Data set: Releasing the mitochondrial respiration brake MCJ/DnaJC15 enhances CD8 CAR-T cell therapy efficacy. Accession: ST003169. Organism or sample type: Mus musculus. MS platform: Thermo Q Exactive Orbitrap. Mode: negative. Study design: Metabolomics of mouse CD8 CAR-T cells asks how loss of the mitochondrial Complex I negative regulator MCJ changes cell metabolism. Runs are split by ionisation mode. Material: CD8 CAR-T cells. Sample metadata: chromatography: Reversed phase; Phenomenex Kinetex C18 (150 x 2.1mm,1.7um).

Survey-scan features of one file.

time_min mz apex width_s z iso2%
3.09 657.130 9.5e4 13 - -
3.09 922.529 7.7e4 3 - -
3.09 844.607 7.1e4 1 - -
3.09 704.415 6.5e4 2 - -
3.09 131.035 6.5e4 5 - -
3.09 585.360 6.4e4 5 - -
3.09 277.145 6.1e4 14 - -
3.09 633.528 6.0e4 7 - -
3.09 209.118 5.6e4 1 - -
3.09 169.051 5.5e4 4 - -
3.09 469.284 5.4e4 5 - -
3.10 180.034 3.0e5 15 - -
3.10 513.355 1.8e5 16 - -
3.10 375.277 1.1e5 6 - -
3.10 683.172 1.1e5 8 - -
3.10 538.377 9.1e4 3 - -
3.10 394.299 8.2e4 14 - -
3.10 143.035 8.1e4 15 - -
3.10 213.015 7.4e4 18 - -
3.10 761.160 7.1e4 5 - -
3.10 155.866 6.7e4 5 - -
3.10 257.103 6.7e4 2 - -
3.10 231.087 6.6e4 4 - -
3.10 134.897 6.3e4 3 - -
3.10 306.197 6.0e4 10 - -
3.10 771.500 5.8e4 3 - -
3.10 886.551 5.8e4 6 - -
3.10 327.164 5.8e4 5 - -
3.10 140.986 5.7e4 2 - -
3.10 659.128 7.6e4 13 - -
3.10 227.129 5.9e4 6 - -
3.10 134.035 5.6e4 4 - -
3.10 160.937 1.3e5 4 - -
3.10 111.045 7.1e4 6 - -
3.11 207.106 1.8e5 13 - -
3.11 389.285 6.8e4 3 - -
3.11 822.649 6.7e4 14 1 -
3.11 312.299 6.5e4 5 - -
3.11 597.349 5.7e4 4 - -
3.11 281.139 5.4e4 3 - -
3.11 135.945 2.0e5 40 - -
3.11 313.192 9.6e4 4 - -
3.11 338.240 7.8e4 4 - -
3.11 242.176 6.9e4 8 - -
3.11 904.511 6.0e4 15 - -
3.12 561.438 4.4e5 4 1 -
3.12 393.296 3.4e5 62 - -
3.12 731.630 1.2e5 4 - -
3.12 778.596 1.0e5 4 - -
3.12 811.532 7.6e4 5 - -
3.12 429.213 6.8e4 11 - -
3.12 366.218 6.2e4 2 - -
3.12 99.045 5.9e4 4 - -
3.12 381.260 5.9e4 1 - -
3.12 511.473 5.4e5 3 - -
3.12 495.318 1.8e5 4 - -
3.12 323.220 1.4e5 4 - -
3.12 65.170 1.3e5 4 - -
3.12 97.981 1.0e5 8 - -
3.12 302.242 9.6e4 3 - -
3.12 837.550 9.0e4 9 - -
3.12 588.528 8.6e4 1 - -
3.12 341.196 7.7e4 2 - -
3.12 155.035 5.5e4 15 - -
3.13 134.897 7.4e4 3 - -
3.13 95.976 6.7e4 10 - -
3.13 351.221 3.2e5 4 - -
3.13 337.236 2.6e5 4 - -
3.13 486.273 1.3e5 15 - -
3.13 663.506 1.1e5 3 - -
3.13 789.592 1.1e5 3 - -
3.13 199.090 7.1e4 2 - -
3.14 65.059 4.4e5 4 - -
3.14 730.628 4.2e5 4 - -
3.14 512.476 2.1e5 2 - -
3.14 533.455 1.1e5 3 - -
3.14 293.207 7.5e4 2 - -
3.14 838.523 7.0e4 3 - -
3.14 538.387 6.6e4 2 - -
3.14 301.238 3.9e5 4 - -
3.14 133.992 1.2e5 5 - -
3.14 317.251 9.4e4 4 - -
3.14 882.508 7.3e4 2 - -
3.14 621.404 7.1e4 2 - -
3.14 420.154 6.4e4 4 - -
3.14 199.061 6.1e4 3 - -
3.14 291.210 1.3e5 4 - -
3.14 525.201 7.5e4 14 - -
3.15 487.268 1.9e5 59 - -
3.15 792.531 6.6e4 7 - -
3.15 664.508 5.9e4 3 - -
3.16 160.038 8.0e4 8 - -
3.16 912.501 7.8e4 3 - -
3.16 747.518 5.6e4 2 - -
3.16 134.897 1.0e5 10 - -
3.16 112.955 9.9e4 12 - -
3.16 144.923 5.8e4 4 - -
3.16 253.217 5.7e4 2 - -
3.16 245.103 5.6e4 4 - -
3.17 146.912 6.1e4 8 - -
